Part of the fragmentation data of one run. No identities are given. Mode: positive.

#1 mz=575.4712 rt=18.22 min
<pre>
#1 [109.1002:206]
#2 [123.1153:184]
#3 [149.0957:343]
#4 [149.1313:244]
#5 [163.1461:241]
#6 [167.1054:167]
#7 [189.1615:224]
#8 [191.1777:999]
#9 [203.1783:188]
#10 [205.1916:166]
#11 [217.1923:186]
#12 [219.2095:248]
#13 [409.3800:629]
#14 [410.3838:232]
</pre>

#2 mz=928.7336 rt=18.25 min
<pre>
#1 [261.2199:24]
#2 [730.6689:186]
#3 [731.6702:76]
#4 [748.6796:999]
#5 [749.6812:495]
#6 [750.6872:87]
#7 [910.7279:101]
#8 [911.7375:54]
</pre>

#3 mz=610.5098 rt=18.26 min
<pre>
#1 [95.0845:622]
#2 [109.1002:806]
#3 [121.1004:500]
#4 [135.1160:730]
#5 [137.1325:660]
#6 [147.1164:448]
#7 [149.1318:649]
#8 [163.1462:654]
#9 [175.1470:593]
#10 [177.1627:931]
#11 [191.1790:490]
#12 [203.1774:999]
#13 [409.3798:542]
#14 [425.3742:639]
</pre>

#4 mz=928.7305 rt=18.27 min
<pre>
#1 [261.2195:25]
#2 [730.6652:168]
#3 [731.6730:70]
#4 [748.6783:999]
#5 [749.6813:490]
#6 [750.6831:100]
#7 [910.7288:126]
#8 [911.7345:74]
</pre>

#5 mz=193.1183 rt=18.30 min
<pre>
#1 [91.0539:94]
#2 [93.0712:100]
#3 [105.0695:222]
#4 [107.0826:105]
#5 [109.0997:105]
#6 [119.0485:191]
#7 [119.0814:102]
#8 [133.0638:999]
#9 [134.0683:104]
#10 [147.1157:551]
#11 [148.1219:109]
#12 [175.1104:703]
#13 [175.1357:109]
#14 [193.1203:191]
</pre>

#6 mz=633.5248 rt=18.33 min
<pre>
#1 [95.0856:101]
#2 [109.1008:247]
#3 [135.1149:158]
#4 [149.0951:125]
#5 [149.1321:179]
#6 [177.1599:136]
#7 [191.1781:380]
#8 [203.1794:137]
#9 [205.1930:233]
#10 [217.1903:246]
#11 [407.3658:111]
#12 [409.3803:999]
#13 [410.3813:149]
#14 [601.4871:132]
</pre>

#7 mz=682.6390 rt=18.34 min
<pre>
#1 [88.0758:120]
#2 [95.0851:90]
#3 [109.1002:95]
#4 [123.1163:61]
#5 [135.1158:59]
#6 [137.1318:160]
#7 [177.1613:79]
#8 [191.1781:121]
#9 [203.1777:54]
#10 [205.1938:68]
#11 [231.2080:54]
#12 [259.2402:78]
#13 [409.3803:999]
#14 [410.3832:344]
</pre>

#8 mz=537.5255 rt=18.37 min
<pre>
#1 [281.2930:579]
#2 [282.2790:492]
#3 [283.2778:72]
#4 [299.3036:999]
#5 [300.3074:255]
</pre>

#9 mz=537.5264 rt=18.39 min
<pre>
#1 [281.2933:733]
#2 [282.2784:552]
#3 [283.2810:94]
#4 [299.3045:999]
#5 [300.3070:193]
#6 [301.3108:25]
#7 [519.5208:26]
</pre>

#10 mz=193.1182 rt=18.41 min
<pre>
#1 [91.0539:92]
#2 [105.0684:327]
#3 [107.0508:150]
#4 [107.0856:66]
#5 [109.1013:101]
#6 [119.0476:78]
#7 [119.0854:153]
#8 [120.0536:64]
#9 [133.0642:999]
#10 [134.0684:128]
#11 [147.1149:596]
#12 [148.1220:75]
#13 [175.1113:655]
#14 [193.1184:189]
</pre>

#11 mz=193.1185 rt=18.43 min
<pre>
#1 [105.0690:227]
#2 [107.0477:111]
#3 [107.0848:83]
#4 [109.0994:92]
#5 [119.0495:94]
#6 [119.0857:195]
#7 [133.0638:999]
#8 [134.0690:124]
#9 [137.0590:54]
#10 [147.0814:50]
#11 [147.1163:415]
#12 [148.1185:115]
#13 [175.1116:586]
#14 [176.1174:55]
</pre>

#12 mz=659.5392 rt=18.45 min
<pre>
#1 [88.0753:452]
#2 [109.0993:187]
#3 [123.1158:77]
#4 [135.1144:103]
#5 [171.0146:286]
#6 [191.1768:207]
#7 [203.1793:97]
#8 [205.1913:104]
#9 [391.3037:85]
#10 [409.3879:211]
#11 [600.4795:83]
#12 [643.5878:999]
#13 [644.5893:473]
#14 [645.6024:100]
</pre>

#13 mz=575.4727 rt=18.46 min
<pre>
#1 [109.1008:170]
#2 [123.1166:178]
#3 [135.1154:254]
#4 [149.1323:264]
#5 [151.1107:174]
#6 [161.1333:202]
#7 [163.1475:202]
#8 [175.1477:379]
#9 [177.1623:932]
#10 [191.1789:270]
#11 [231.2094:290]
#12 [407.3673:999]
#13 [408.3705:327]
#14 [409.3832:195]
</pre>

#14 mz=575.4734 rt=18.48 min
<pre>
#1 [95.0851:129]
#2 [135.1163:257]
#3 [149.1316:179]
#4 [151.1109:181]
#5 [161.1315:232]
#6 [163.1481:182]
#7 [175.1470:380]
#8 [177.1631:999]
#9 [191.1792:236]
#10 [203.1777:156]
#11 [231.2094:299]
#12 [407.3665:905]
#13 [408.3670:274]
#14 [575.4808:347]
</pre>

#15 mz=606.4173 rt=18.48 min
<pre>
#1 [109.1005:246]
#2 [151.1107:999]
#3 [152.1169:95]
#4 [163.1089:87]
#5 [177.1634:66]
#6 [191.1802:113]
#7 [219.1730:708]
#8 [220.1767:99]
#9 [257.2263:339]
#10 [258.2250:69]
#11 [259.1695:89]
#12 [423.3552:136]
#13 [563.2319:246]
#14 [564.2419:77]
</pre>

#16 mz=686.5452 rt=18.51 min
<pre>
#1 [169.0491:110]
#2 [197.0807:98]
#3 [221.0443:111]
#4 [223.0585:90]
#5 [239.0541:214]
#6 [241.0699:999]
#7 [242.0728:104]
#8 [297.1324:563]
#9 [298.1358:84]
#10 [313.1267:165]
#11 [315.1430:500]
#12 [316.1458:102]
#13 [425.2523:88]
#14 [427.2675:274]
</pre>

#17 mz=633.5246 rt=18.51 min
<pre>
#1 [107.0841:198]
#2 [149.1344:215]
#3 [163.1478:247]
#4 [191.1798:539]
#5 [203.1780:223]
#6 [206.1189:240]
#7 [208.1317:217]
#8 [217.1908:388]
#9 [298.1256:200]
#10 [409.3821:999]
#11 [410.3785:249]
#12 [423.4025:223]
#13 [522.3764:221]
#14 [601.4756:303]
</pre>

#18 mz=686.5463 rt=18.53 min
<pre>
#1 [169.0475:96]
#2 [195.0648:63]
#3 [197.0803:105]
#4 [221.0424:82]
#5 [239.0536:99]
#6 [241.0700:999]
#7 [242.0724:112]
#8 [259.0812:155]
#9 [297.1318:311]
#10 [313.1259:80]
#11 [315.1422:343]
#12 [316.1478:63]
#13 [371.2039:63]
#14 [427.2668:199]
</pre>

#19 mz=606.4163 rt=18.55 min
<pre>
#1 [109.1052:212]
#2 [123.1143:263]
#3 [151.1111:999]
#4 [161.1326:134]
#5 [191.1761:166]
#6 [203.1785:129]
#7 [205.1966:103]
#8 [217.1985:103]
#9 [219.1732:739]
#10 [257.2263:537]
#11 [423.3606:122]
#12 [425.3813:236]
#13 [563.2286:397]
#14 [564.2314:151]
</pre>

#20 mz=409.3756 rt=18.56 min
<pre>
#1 [95.0857:238]
#2 [109.1007:368]
#3 [121.1005:158]
#4 [123.1162:223]
#5 [135.1166:262]
#6 [137.1322:184]
#7 [149.1321:557]
#8 [163.1474:216]
#9 [191.1788:999]
#10 [192.1821:159]
#11 [203.1785:388]
#12 [205.1945:681]
#13 [217.1945:321]
#14 [219.2099:210]
</pre>

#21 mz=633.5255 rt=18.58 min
<pre>
#1 [95.0844:45]
#2 [109.0993:57]
#3 [121.1029:61]
#4 [135.1166:76]
#5 [149.1325:87]
#6 [163.1491:47]
#7 [191.1796:468]
#8 [203.1781:126]
#9 [205.1956:263]
#10 [217.1928:121]
#11 [409.3827:999]
#12 [410.3863:102]
#13 [423.3983:78]
#14 [601.4843:69]
</pre>

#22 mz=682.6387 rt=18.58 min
<pre>
#1 [109.1006:66]
#2 [137.1322:169]
#3 [177.1634:62]
#4 [191.1788:79]
#5 [205.1941:61]
#6 [221.0431:68]
#7 [231.2092:54]
#8 [239.0537:115]
#9 [259.2415:81]
#10 [313.1264:72]
#11 [409.3828:999]
#12 [410.3858:336]
#13 [425.2547:83]
#14 [537.3801:75]
</pre>

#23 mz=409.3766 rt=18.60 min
<pre>
#1 [95.0857:224]
#2 [109.1009:357]
#3 [121.1013:186]
#4 [123.1164:209]
#5 [135.1166:272]
#6 [137.1321:159]
#7 [149.1321:545]
#8 [163.1478:176]
#9 [191.1791:999]
#10 [192.1818:153]
#11 [203.1790:415]
#12 [205.1946:687]
#13 [217.1941:348]
#14 [219.2097:160]
</pre>

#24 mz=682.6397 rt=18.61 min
<pre>
#1 [109.1008:57]
#2 [137.1315:136]
#3 [177.1628:57]
#4 [179.1792:46]
#5 [191.1784:88]
#6 [205.1953:48]
#7 [231.2108:50]
#8 [239.0548:80]
#9 [259.2420:73]
#10 [409.3825:999]
#11 [410.3855:313]
#12 [411.3908:42]
#13 [425.2509:46]
#14 [537.3768:47]
</pre>

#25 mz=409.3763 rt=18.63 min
<pre>
#1 [95.0855:275]
#2 [109.1009:389]
#3 [121.1006:191]
#4 [123.1161:228]
#5 [135.1163:300]
#6 [137.1312:164]
#7 [149.1321:632]
#8 [163.1478:254]
#9 [191.1789:999]
#10 [192.1818:163]
#11 [203.1789:511]
#12 [205.1945:660]
#13 [217.1942:386]
#14 [219.2094:204]
</pre>

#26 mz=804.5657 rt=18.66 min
<pre>
#1 [177.1269:67]
#2 [267.1748:40]
#3 [277.1587:23]
#4 [295.1688:141]
#5 [296.1721:25]
#6 [313.1792:999]
#7 [314.1828:212]
#8 [575.4116:28]
</pre>

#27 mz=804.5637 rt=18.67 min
<pre>
#1 [177.1264:73]
#2 [267.1735:34]
#3 [295.1687:135]
#4 [296.1718:25]
#5 [313.1794:999]
#6 [314.1819:221]
#7 [315.1843:21]
#8 [489.2993:21]
#9 [575.4081:27]
</pre>

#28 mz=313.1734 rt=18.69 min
<pre>
#1 [93.0726:96]
#2 [95.0879:111]
#3 [121.0609:90]
#4 [121.1031:88]
#5 [149.0602:84]
#6 [207.1155:153]
#7 [229.1161:145]
#8 [235.1107:153]
#9 [267.1715:125]
#10 [277.1558:99]
#11 [285.1871:126]
#12 [295.1784:152]
#13 [296.1670:138]
#14 [313.1770:999]
</pre>

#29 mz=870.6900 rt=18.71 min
<pre>
#1 [149.0949:34]
#2 [262.2534:21]
#3 [280.2616:44]
#4 [293.1525:73]
#5 [311.1632:273]
#6 [312.1658:26]
#7 [433.2004:22]
#8 [599.2995:37]
#9 [690.6374:87]
#10 [691.6417:44]
#11 [708.6511:999]
#12 [709.6541:490]
#13 [710.6565:94]
#14 [870.7002:64]
</pre>

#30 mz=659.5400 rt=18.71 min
<pre>
#1 [88.0764:999]
#2 [147.1151:79]
#3 [171.0158:101]
#4 [175.1138:88]
#5 [189.0864:90]
#6 [191.1796:192]
#7 [205.1976:157]
#8 [227.1995:122]
#9 [391.2997:144]
#10 [409.3814:186]
#11 [597.4644:97]
#12 [598.4719:88]
#13 [643.5888:878]
#14 [644.5891:433]
</pre>

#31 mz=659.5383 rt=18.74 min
<pre>
#1 [88.0753:424]
#2 [95.0852:75]
#3 [147.1146:113]
#4 [171.0140:317]
#5 [177.1622:107]
#6 [191.1789:217]
#7 [193.1214:152]
#8 [217.1909:217]
#9 [227.2009:199]
#10 [391.3033:147]
#11 [409.3837:470]
#12 [597.4642:134]
#13 [643.5860:999]
#14 [644.5887:374]
</pre>

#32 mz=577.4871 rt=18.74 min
<pre>
#1 [109.1000:195]
#2 [123.1160:126]
#3 [135.1160:130]
#4 [137.1314:136]
#5 [149.1314:273]
#6 [163.1471:331]
#7 [177.1623:190]
#8 [189.1615:275]
#9 [191.1778:472]
#10 [203.1792:733]
#11 [217.1940:316]
#12 [407.3661:148]
#13 [409.3821:999]
#14 [410.3846:341]
</pre>

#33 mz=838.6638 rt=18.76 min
<pre>
#1 [262.2516:401]
#2 [263.2537:59]
#3 [280.2596:53]
#4 [409.3799:73]
#5 [640.6005:317]
#6 [641.6075:125]
#7 [642.6186:56]
#8 [658.6125:922]
#9 [659.6141:416]
#10 [660.6215:77]
#11 [676.6137:140]
#12 [820.6647:999]
#13 [821.6684:560]
#14 [822.6783:125]
</pre>

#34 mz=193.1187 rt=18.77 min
<pre>
#1 [79.0571:114]
#2 [93.0715:55]
#3 [105.0689:217]
#4 [107.0841:128]
#5 [109.0998:103]
#6 [119.0438:50]
#7 [119.0849:65]
#8 [133.0640:999]
#9 [134.0652:92]
#10 [147.1161:412]
#11 [175.1108:496]
#12 [175.1449:70]
#13 [176.1158:95]
#14 [193.1170:200]
</pre>

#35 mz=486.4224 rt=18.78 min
<pre>
#1 [95.0853:73]
#2 [109.1016:74]
#3 [137.1310:72]
#4 [149.1310:106]
#5 [163.1478:67]
#6 [189.1615:132]
#7 [191.1777:341]
#8 [203.1771:106]
#9 [205.1935:190]
#10 [217.1927:130]
#11 [219.2083:149]
#12 [409.3813:999]
#13 [410.3837:375]
#14 [469.4030:120]
</pre>

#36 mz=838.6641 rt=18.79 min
<pre>
#1 [262.2532:234]
#2 [395.3836:78]
#3 [409.3815:203]
#4 [410.3835:72]
#5 [411.3749:75]
#6 [640.5978:206]
#7 [641.5997:61]
#8 [658.6118:999]
#9 [659.6169:360]
#10 [676.6213:87]
#11 [677.6284:55]
#12 [820.6617:841]
#13 [821.6666:467]
#14 [822.6760:137]
</pre>

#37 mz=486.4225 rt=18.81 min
<pre>
#1 [109.1003:80]
#2 [123.1164:54]
#3 [137.1318:65]
#4 [149.1316:95]
#5 [163.1465:59]
#6 [189.1627:180]
#7 [191.1778:245]
#8 [203.1776:96]
#9 [205.1931:172]
#10 [217.1941:111]
#11 [219.2092:148]
#12 [409.3811:999]
#13 [410.3844:352]
#14 [469.4015:145]
</pre>

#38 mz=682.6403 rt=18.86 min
<pre>
#1 [95.0847:50]
#2 [109.1000:60]
#3 [137.1314:161]
#4 [149.1327:37]
#5 [177.1625:67]
#6 [179.1776:46]
#7 [191.1786:54]
#8 [193.1928:40]
#9 [203.1787:42]
#10 [205.1938:55]
#11 [231.2101:43]
#12 [259.2411:75]
#13 [409.3814:999]
#14 [410.3842:327]
</pre>

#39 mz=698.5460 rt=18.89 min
<pre>
#1 [163.0734:59]
#2 [181.0481:177]
#3 [209.0797:111]
#4 [235.0594:76]
#5 [253.0696:999]
#6 [254.0733:129]
#7 [271.0796:162]
#8 [309.1312:348]
#9 [327.1420:477]
#10 [328.1448:78]
#11 [383.2052:57]
#12 [397.3824:156]
#13 [439.2670:249]
#14 [440.2716:57]
</pre>

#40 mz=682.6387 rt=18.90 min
<pre>
#1 [88.0752:55]
#2 [109.0999:57]
#3 [121.1000:35]
#4 [137.1313:128]
#5 [149.1316:40]
#6 [177.1630:41]
#7 [191.1785:57]
#8 [205.1952:49]
#9 [231.2078:62]
#10 [259.2412:67]
#11 [271.2421:37]
#12 [409.3811:999]
#13 [410.3845:357]
#14 [411.3904:34]
</pre>

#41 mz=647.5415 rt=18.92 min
<pre>
#1 [109.1020:252]
#2 [135.1191:254]
#3 [137.1295:167]
#4 [149.0962:348]
#5 [149.1308:372]
#6 [191.1790:318]
#7 [203.1790:291]
#8 [205.1917:272]
#9 [217.1938:226]
#10 [219.2086:253]
#11 [231.2104:175]
#12 [238.1411:383]
#13 [409.3846:168]
#14 [423.4000:999]
</pre>

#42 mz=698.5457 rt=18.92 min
<pre>
#1 [163.0753:69]
#2 [181.0488:175]
#3 [209.0796:116]
#4 [235.0596:63]
#5 [253.0696:999]
#6 [254.0730:136]
#7 [271.0799:158]
#8 [309.1314:387]
#9 [327.1427:539]
#10 [328.1452:96]
#11 [383.2054:70]
#12 [397.3819:116]
#13 [439.2679:241]
#14 [551.3892:68]
</pre>

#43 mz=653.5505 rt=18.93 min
<pre>
#1 [95.0842:662]
#2 [109.1004:679]
#3 [149.1357:532]
#4 [177.1617:422]
#5 [189.0875:999]
#6 [191.1784:355]
#7 [192.1814:414]
#8 [203.1771:575]
#9 [205.1918:757]
#10 [206.1952:398]
#11 [409.3820:921]
#12 [410.3849:444]
#13 [611.4850:966]
#14 [612.4824:601]
</pre>

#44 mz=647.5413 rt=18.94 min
<pre>
#1 [95.0844:204]
#2 [121.0999:181]
#3 [149.0979:235]
#4 [149.1296:222]
#5 [163.1449:251]
#6 [177.1626:295]
#7 [203.1768:273]
#8 [205.1942:503]
#9 [217.1915:208]
#10 [231.2122:205]
#11 [238.1417:412]
#12 [409.3819:214]
#13 [423.3945:999]
#14 [424.4022:220]
</pre>

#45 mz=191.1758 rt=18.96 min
<pre>
#1 [83.0874:30]
#2 [93.0665:34]
#3 [95.0915:74]
#4 [97.0649:32]
#5 [97.1021:43]
#6 [107.0884:100]
#7 [109.1041:53]
#8 [121.0990:65]
#9 [123.0947:69]
#10 [135.0918:27]
#11 [135.1186:201]
#12 [164.1495:25]
#13 [171.1139:30]
#14 [191.1786:999]
</pre>

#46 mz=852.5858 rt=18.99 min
<pre>
#1 [107.0490:57]
#2 [149.0954:136]
#3 [251.1420:41]
#4 [265.1571:102]
#5 [275.1411:63]
#6 [283.1682:60]
#7 [293.1522:308]
#8 [294.1546:53]
#9 [311.1628:999]
#10 [312.1648:195]
#11 [395.2196:47]
#12 [413.2294:108]
#13 [579.3305:148]
#14 [580.3353:51]
</pre>

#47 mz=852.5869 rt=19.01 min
<pre>
#1 [107.0482:53]
#2 [149.0951:153]
#3 [227.1065:37]
#4 [265.1574:110]
#5 [275.1422:56]
#6 [283.1666:60]
#7 [293.1524:290]
#8 [294.1547:56]
#9 [311.1631:999]
#10 [312.1653:198]
#11 [395.2204:47]
#12 [413.2307:90]
#13 [579.3290:149]
#14 [580.3302:53]
</pre>

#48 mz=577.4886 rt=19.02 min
<pre>
#1 [109.1009:164]
#2 [123.1167:120]
#3 [137.1317:146]
#4 [149.1316:261]
#5 [163.1467:335]
#6 [189.1622:247]
#7 [191.1781:298]
#8 [203.1783:693]
#9 [205.1934:144]
#10 [217.1934:211]
#11 [247.2398:137]
#12 [409.3817:999]
#13 [410.3841:316]
#14 [577.4963:389]
</pre>

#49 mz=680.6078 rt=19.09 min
<pre>
#1 [88.0765:115]
#2 [137.1318:140]
#3 [191.1799:90]
#4 [262.2504:209]
#5 [263.2358:100]
#6 [280.2616:352]
#7 [281.2658:75]
#8 [298.2738:149]
#9 [409.3814:999]
#10 [410.3832:156]
#11 [424.3790:115]
#12 [644.5929:120]
#13 [662.6061:623]
#14 [663.6139:300]
</pre>

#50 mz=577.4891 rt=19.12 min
<pre>
#1 [109.1007:167]
#2 [123.1162:132]
#3 [137.1315:154]
#4 [149.1318:264]
#5 [163.1473:378]
#6 [189.1628:268]
#7 [191.1782:345]
#8 [203.1789:736]
#9 [205.1938:166]
#10 [217.1940:249]
#11 [247.2408:130]
#12 [409.3822:999]
#13 [410.3853:333]
#14 [577.4972:387]
</pre>

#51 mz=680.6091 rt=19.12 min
<pre>
#1 [109.1001:57]
#2 [137.1310:61]
#3 [262.2514:156]
#4 [263.2409:98]
#5 [280.2620:324]
#6 [298.2719:111]
#7 [409.3814:370]
#8 [410.3849:70]
#9 [424.3766:109]
#10 [644.5997:99]
#11 [662.6083:620]
#12 [663.6107:276]
#13 [664.6176:63]
#14 [680.6180:999]
</pre>

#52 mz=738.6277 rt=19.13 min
<pre>
#1 [95.0857:360]
#2 [109.1012:445]
#3 [123.1163:378]
#4 [125.0950:314]
#5 [135.1155:592]
#6 [137.1312:322]
#7 [149.1323:470]
#8 [163.1462:314]
#9 [175.1477:340]
#10 [177.1628:316]
#11 [191.1776:537]
#12 [257.2251:334]
#13 [423.3605:999]
#14 [424.3626:324]
</pre>

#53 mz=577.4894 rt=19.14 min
<pre>
#1 [95.0857:120]
#2 [109.1007:169]
#3 [123.1162:131]
#4 [137.1314:134]
#5 [149.1317:272]
#6 [163.1472:353]
#7 [189.1629:266]
#8 [191.1784:368]
#9 [203.1786:745]
#10 [205.1936:163]
#11 [217.1941:237]
#12 [409.3821:999]
#13 [410.3853:348]
#14 [577.4977:404]
</pre>

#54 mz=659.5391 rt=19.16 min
<pre>
#1 [109.1004:81]
#2 [149.0969:103]
#3 [149.1043:96]
#4 [149.1296:117]
#5 [163.1458:95]
#6 [171.0166:132]
#7 [203.1785:97]
#8 [205.1963:128]
#9 [252.1570:185]
#10 [391.3110:138]
#11 [409.3767:125]
#12 [599.4778:97]
#13 [643.5858:999]
#14 [644.5914:311]
</pre>

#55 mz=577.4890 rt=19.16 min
<pre>
#1 [95.0850:132]
#2 [109.1005:174]
#3 [137.1319:166]
#4 [149.1315:274]
#5 [163.1473:392]
#6 [189.1626:288]
#7 [191.1781:373]
#8 [203.1784:783]
#9 [205.1934:162]
#10 [217.1935:260]
#11 [247.2406:129]
#12 [409.3819:999]
#13 [410.3849:332]
#14 [577.4970:380]
</pre>

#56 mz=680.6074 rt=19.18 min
<pre>
#1 [88.0766:124]
#2 [95.0856:84]
#3 [109.1012:92]
#4 [137.1313:147]
#5 [177.1633:83]
#6 [191.1773:104]
#7 [262.2522:95]
#8 [280.2636:194]
#9 [409.3815:999]
#10 [410.3833:247]
#11 [662.6070:350]
#12 [663.4523:99]
#13 [663.6074:156]
#14 [680.6155:470]
</pre>

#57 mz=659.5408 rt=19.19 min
<pre>
#1 [88.0763:98]
#2 [109.1032:129]
#3 [155.0183:103]
#4 [171.0130:397]
#5 [191.1801:219]
#6 [205.1992:100]
#7 [217.1907:128]
#8 [391.2995:111]
#9 [410.3793:111]
#10 [423.3883:99]
#11 [599.4796:118]
#12 [643.5853:999]
#13 [644.5883:463]
#14 [657.6111:115]
</pre>

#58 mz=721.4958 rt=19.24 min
<pre>
#1 [95.0859:52]
#2 [123.1143:45]
#3 [149.1307:38]
#4 [177.1640:61]
#5 [191.1758:61]
#6 [205.1916:62]
#7 [219.2077:37]
#8 [231.2108:67]
#9 [259.2396:49]
#10 [409.3807:756]
#11 [410.3847:186]
#12 [425.3781:39]
#13 [663.4501:55]
#14 [721.5038:999]
</pre>

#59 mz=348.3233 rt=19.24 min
<pre>
#1 [88.0723:160]
#2 [99.0391:141]
#3 [109.1134:169]
#4 [218.1442:141]
#5 [230.1375:781]
#6 [239.2365:424]
#7 [283.2629:144]
#8 [290.1651:394]
#9 [291.1631:130]
#10 [313.2759:999]
#11 [314.2762:181]
#12 [331.2919:315]
#13 [331.3044:473]
#14 [331.3203:394]
</pre>

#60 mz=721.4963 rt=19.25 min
<pre>
#1 [95.0868:9]
#2 [137.1345:12]
#3 [149.1314:9]
#4 [177.1633:16]
#5 [191.1772:29]
#6 [203.1788:15]
#7 [231.2083:20]
#8 [259.2375:19]
#9 [409.3801:214]
#10 [410.3875:46]
#11 [425.3740:10]
#12 [663.4520:51]
#13 [664.4464:11]
#14 [721.5065:999]
</pre>

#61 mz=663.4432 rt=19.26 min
<pre>
#1 [88.0755:195]
#2 [191.1791:32]
#3 [409.3785:31]
#4 [423.3985:24]
#5 [495.2648:112]
#6 [496.2674:21]
#7 [551.3264:378]
#8 [552.3292:130]
#9 [553.3343:17]
#10 [607.3899:649]
#11 [608.3944:293]
#12 [609.3908:52]
#13 [644.5911:53]
#14 [663.4521:999]
</pre>

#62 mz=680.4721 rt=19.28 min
<pre>
#1 [551.3273:71]
#2 [552.3310:25]
#3 [607.3907:253]
#4 [608.3940:110]
#5 [609.3957:23]
#6 [663.4554:999]
#7 [664.4587:597]
#8 [665.4604:94]
</pre>

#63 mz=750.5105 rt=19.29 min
<pre>
#1 [88.0760:999]
#2 [89.0792:55]
#3 [191.1780:24]
#4 [205.1938:25]
#5 [217.1917:28]
#6 [409.3778:40]
#7 [607.3896:48]
#8 [663.4520:335]
#9 [664.4565:125]
#10 [665.4578:39]
#11 [750.5212:382]
</pre>

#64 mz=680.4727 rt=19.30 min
<pre>
#1 [551.3281:69]
#2 [552.3303:23]
#3 [607.3916:252]
#4 [608.3937:108]
#5 [609.3967:22]
#6 [663.4561:999]
#7 [664.4584:611]
#8 [665.4598:92]
</pre>

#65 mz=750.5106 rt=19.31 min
<pre>
#1 [88.0761:999]
#2 [89.0791:42]
#3 [191.1800:28]
#4 [205.1919:20]
#5 [409.3781:72]
#6 [607.3975:45]
#7 [663.4520:350]
#8 [664.4557:140]
#9 [750.5207:416]
</pre>

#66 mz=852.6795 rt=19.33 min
<pre>
#1 [245.2253:40]
#2 [262.2506:441]
#3 [263.2530:85]
#4 [280.2637:44]
#5 [654.6169:260]
#6 [655.6204:167]
#7 [672.6282:964]
#8 [673.6318:469]
#9 [674.6335:102]
#10 [690.6383:124]
#11 [691.6415:45]
#12 [834.6831:999]
#13 [835.6844:515]
#14 [836.6807:127]
</pre>

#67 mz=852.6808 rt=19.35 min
<pre>
#1 [245.2245:51]
#2 [262.2516:484]
#3 [263.2542:84]
#4 [280.2625:53]
#5 [654.6160:362]
#6 [655.6172:148]
#7 [656.6295:69]
#8 [672.6275:999]
#9 [673.6289:513]
#10 [674.6323:84]
#11 [690.6370:107]
#12 [834.6803:929]
#13 [835.6843:526]
#14 [836.6866:100]
</pre>

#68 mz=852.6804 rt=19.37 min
<pre>
#1 [262.2514:278]
#2 [263.2537:50]
#3 [280.2611:36]
#4 [654.6159:253]
#5 [655.6183:101]
#6 [656.6290:41]
#7 [672.6266:873]
#8 [673.6317:434]
#9 [674.6324:78]
#10 [690.6356:109]
#11 [691.6421:60]
#12 [834.6794:999]
#13 [835.6833:568]
#14 [836.6857:147]
</pre>

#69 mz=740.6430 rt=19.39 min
<pre>
#1 [95.0848:222]
#2 [109.0998:335]
#3 [121.0996:246]
#4 [123.1152:331]
#5 [135.1153:553]
#6 [149.1306:349]
#7 [175.1449:212]
#8 [177.1618:829]
#9 [191.1772:311]
#10 [229.1916:256]
#11 [285.2550:322]
#12 [407.3630:398]
#13 [425.3741:999]
#14 [426.3802:341]
</pre>

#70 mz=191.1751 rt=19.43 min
<pre>
#1 [95.0849:135]
#2 [107.0848:93]
#3 [109.0990:171]
#4 [119.0468:87]
#5 [119.0824:55]
#6 [121.1150:45]
#7 [133.0656:48]
#8 [135.1128:202]
#9 [136.1214:73]
#10 [147.0669:44]
#11 [150.1355:88]
#12 [152.9441:67]
#13 [174.1220:44]
#14 [191.1772:999]
</pre>

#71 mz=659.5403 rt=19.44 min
<pre>
#1 [109.0982:118]
#2 [149.1337:132]
#3 [171.0150:460]
#4 [191.1768:216]
#5 [203.1803:156]
#6 [205.1933:195]
#7 [219.2052:131]
#8 [227.1994:114]
#9 [252.1600:105]
#10 [391.3004:176]
#11 [409.3777:357]
#12 [423.3972:197]
#13 [643.5842:999]
#14 [644.5854:409]
</pre>

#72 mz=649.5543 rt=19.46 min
<pre>
#1 [95.0844:133]
#2 [123.1154:202]
#3 [135.1155:168]
#4 [149.1304:229]
#5 [163.1456:237]
#6 [191.1775:261]
#7 [203.1775:389]
#8 [205.1937:346]
#9 [217.1942:218]
#10 [219.2072:252]
#11 [231.2065:172]
#12 [299.2662:130]
#13 [423.3951:999]
#14 [424.3986:315]
</pre>

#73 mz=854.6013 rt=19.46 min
<pre>
#1 [151.1099:109]
#2 [265.1573:107]
#3 [275.1392:69]
#4 [283.1674:74]
#5 [293.1511:318]
#6 [294.1539:67]
#7 [311.1624:999]
#8 [312.1645:200]
#9 [395.2186:45]
#10 [413.2287:100]
#11 [461.2665:44]
#12 [479.2759:43]
#13 [581.3454:144]
#14 [582.3470:47]
</pre>

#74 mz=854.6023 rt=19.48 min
<pre>
#1 [151.1105:104]
#2 [265.1555:107]
#3 [275.1405:65]
#4 [283.1662:73]
#5 [293.1509:307]
#6 [294.1538:60]
#7 [311.1616:999]
#8 [312.1648:204]
#9 [395.2184:58]
#10 [413.2288:131]
#11 [461.2656:52]
#12 [479.2746:50]
#13 [581.3434:175]
#14 [582.3479:61]
</pre>

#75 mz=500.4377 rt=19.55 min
<pre>
#1 [109.1008:73]
#2 [123.1157:104]
#3 [149.1297:112]
#4 [163.1460:92]
#5 [191.1771:166]
#6 [203.1763:71]
#7 [205.1931:310]
#8 [217.1919:171]
#9 [219.2077:195]
#10 [231.2091:111]
#11 [299.2692:57]
#12 [339.3048:79]
#13 [423.3929:999]
#14 [424.3958:419]
</pre>

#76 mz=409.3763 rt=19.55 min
<pre>
#1 [95.0847:181]
#2 [109.0999:287]
#3 [121.0997:140]
#4 [123.1155:213]
#5 [135.1148:210]
#6 [149.1309:447]
#7 [163.1458:431]
#8 [191.1770:999]
#9 [192.1807:159]
#10 [203.1763:165]
#11 [205.1926:302]
#12 [217.1923:274]
#13 [219.2082:343]
#14 [409.3788:816]
</pre>

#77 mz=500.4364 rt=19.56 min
<pre>
#1 [95.0851:110]
#2 [109.1001:68]
#3 [123.1168:70]
#4 [149.1294:97]
#5 [191.1771:169]
#6 [203.1759:76]
#7 [205.1927:294]
#8 [217.1914:110]
#9 [219.2079:101]
#10 [231.2096:110]
#11 [299.2649:70]
#12 [339.3022:71]
#13 [423.3931:999]
#14 [424.3972:316]
</pre>

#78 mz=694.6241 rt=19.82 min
<pre>
#1 [262.2514:113]
#2 [263.2366:72]
#3 [280.2617:269]
#4 [298.2720:103]
#5 [316.2896:49]
#6 [396.3817:44]
#7 [397.3831:137]
#8 [409.3836:47]
#9 [423.3988:74]
#10 [438.3966:64]
#11 [658.6108:66]
#12 [676.6250:469]
#13 [677.6273:215]
#14 [694.6337:999]
</pre>

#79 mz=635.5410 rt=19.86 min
<pre>
#1 [95.0854:123]
#2 [109.0989:146]
#3 [135.1149:75]
#4 [137.1305:75]
#5 [149.1313:178]
#6 [189.1655:142]
#7 [191.1779:516]
#8 [203.1779:158]
#9 [205.1936:290]
#10 [217.1942:200]
#11 [219.2057:130]
#12 [409.3798:999]
#13 [410.3833:198]
#14 [601.4836:137]
</pre>

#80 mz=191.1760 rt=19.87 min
<pre>
#1 [93.0701:45]
#2 [95.0839:81]
#3 [99.0430:46]
#4 [108.0651:42]
#5 [109.1052:65]
#6 [121.1028:82]
#7 [123.1164:71]
#8 [135.1150:242]
#9 [137.1766:43]
#10 [149.1313:59]
#11 [174.0880:59]
#12 [175.0864:47]
#13 [184.1189:52]
#14 [191.1776:999]
</pre>

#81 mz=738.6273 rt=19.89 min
<pre>
#1 [107.0847:208]
#2 [109.1006:264]
#3 [123.1160:209]
#4 [135.1152:270]
#5 [147.1152:222]
#6 [149.1313:294]
#7 [159.1143:244]
#8 [161.1310:232]
#9 [175.1468:450]
#10 [193.1568:285]
#11 [203.1780:237]
#12 [283.2375:266]
#13 [423.3586:999]
#14 [424.3619:265]
</pre>

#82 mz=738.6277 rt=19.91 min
<pre>
#1 [95.0845:216]
#2 [109.1004:219]
#3 [121.1005:203]
#4 [147.1154:238]
#5 [149.1295:168]
#6 [175.1464:364]
#7 [177.1609:176]
#8 [187.1471:165]
#9 [191.1781:191]
#10 [193.1563:289]
#11 [203.1774:228]
#12 [283.2390:298]
#13 [423.3605:999]
#14 [424.3638:259]
</pre>

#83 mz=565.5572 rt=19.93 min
<pre>
#1 [281.2944:263]
#2 [282.2773:210]
#3 [283.2816:50]
#4 [299.3033:399]
#5 [300.3049:94]
#6 [309.3241:250]
#7 [310.3115:253]
#8 [311.3116:39]
#9 [327.3357:354]
#10 [328.3387:82]
#11 [547.4371:14]
#12 [547.5485:12]
#13 [548.5616:12]
#14 [565.5647:999]
</pre>

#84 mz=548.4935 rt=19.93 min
<pre>
#1 [85.0999:26]
#2 [107.0486:437]
#3 [149.0589:999]
#4 [150.0637:76]
#5 [163.1116:92]
#6 [167.0694:960]
#7 [168.0717:97]
#8 [205.1215:76]
#9 [219.1717:39]
#10 [419.3496:829]
#11 [420.3523:266]
#12 [421.3544:45]
#13 [475.4128:427]
#14 [476.4153:139]
</pre>

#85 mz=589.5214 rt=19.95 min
<pre>
#1 [123.1167:200]
#2 [149.0599:338]
#3 [150.0234:183]
#4 [165.0907:225]
#5 [167.0710:186]
#6 [191.1840:172]
#7 [205.1291:234]
#8 [217.2235:175]
#9 [221.1378:172]
#10 [349.2180:175]
#11 [389.8951:276]
#12 [541.2714:183]
#13 [550.5887:315]
#14 [587.5460:999]
</pre>

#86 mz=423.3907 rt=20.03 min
<pre>
#1 [95.0836:171]
#2 [109.0989:175]
#3 [123.1139:239]
#4 [135.1143:190]
#5 [149.1293:310]
#6 [163.1447:163]
#7 [177.1606:162]
#8 [191.1743:225]
#9 [203.1758:327]
#10 [205.1915:421]
#11 [217.1914:330]
#12 [219.2057:239]
#13 [231.2063:182]
#14 [423.3923:999]
</pre>

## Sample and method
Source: Euphorbia lathyris
Mass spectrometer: Maxis II q-TOF
Study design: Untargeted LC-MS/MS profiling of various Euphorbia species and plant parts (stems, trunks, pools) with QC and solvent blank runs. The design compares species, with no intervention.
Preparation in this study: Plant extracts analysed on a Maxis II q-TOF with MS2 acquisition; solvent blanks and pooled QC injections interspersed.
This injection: material: stem
Title: Various plant parts
Tags: Euphorbia, LC-MS
